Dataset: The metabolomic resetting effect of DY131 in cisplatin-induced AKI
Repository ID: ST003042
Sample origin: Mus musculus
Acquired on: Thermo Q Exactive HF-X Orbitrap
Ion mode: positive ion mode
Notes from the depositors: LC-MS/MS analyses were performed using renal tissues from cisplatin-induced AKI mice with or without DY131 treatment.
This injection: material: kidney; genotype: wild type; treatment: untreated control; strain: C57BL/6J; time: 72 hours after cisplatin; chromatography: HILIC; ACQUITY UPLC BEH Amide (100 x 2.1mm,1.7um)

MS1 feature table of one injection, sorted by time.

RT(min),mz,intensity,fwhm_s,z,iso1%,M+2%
3.42,205.1,1.3e5,5,-,-,-
3.42,328.2,1.1e5,19,-,-,-
3.42,186.1,9.7e4,4,-,-,-
3.42,119.0,7.5e4,5,-,-,-
3.42,241.1,4.1e4,7,-,-,-
3.44,131.1,3.1e5,3,-,-,-
3.44,394.3,1.5e5,5,-,-,-
3.44,170.1,1.3e5,7,-,-,-
3.44,256.3,9.9e4,30,-,-,-
3.44,566.4,9.5e4,6,-,-,-
3.44,580.4,6.4e4,6,-,-,-
3.44,152.1,6.3e4,18,-,-,-
3.46,156.1,1.9e5,5,-,-,-
3.46,244.2,1.1e5,4,-,-,-
3.47,86.1,3.5e5,21,-,-,-
3.47,436.4,3.0e5,4,-,-,-
3.47,741.5,2.8e5,6,1,50,20
3.47,717.6,2.8e5,5,-,-,-
3.47,715.6,1.9e5,5,-,-,-
3.47,722.0,1.6e5,5,-,-,-
3.47,271.1,1.0e5,9,-,-,-
3.49,722.5,3.4e5,5,-,-,-
3.49,140.0,3.0e5,24,-,-,-
3.49,392.3,2.8e5,5,-,-,-
3.49,723.0,2.5e5,5,-,-,-
3.49,721.5,2.4e5,5,-,-,-
3.49,434.3,2.0e5,4,-,-,-
3.49,739.5,1.6e5,5,1,71,-
3.49,714.6,1.4e5,4,-,-,-
3.49,715.1,1.4e5,4,-,-,-
3.49,391.3,1.2e5,3,-,-,-
3.49,95.1,8.2e4,24,-,-,-
3.50,390.8,3.0e5,4,-,-,-
3.50,708.7,2.3e5,3,-,-,-
3.50,412.3,1.5e5,5,-,-,-
3.50,80.0,6.2e4,14,-,-,-
3.52,860.6,3.3e5,4,1,37,-
3.52,144.0,2.8e5,5,-,-,-
3.52,122.5,1.3e5,24,-,-,-
3.53,408.3,3.2e5,4,-,-,-
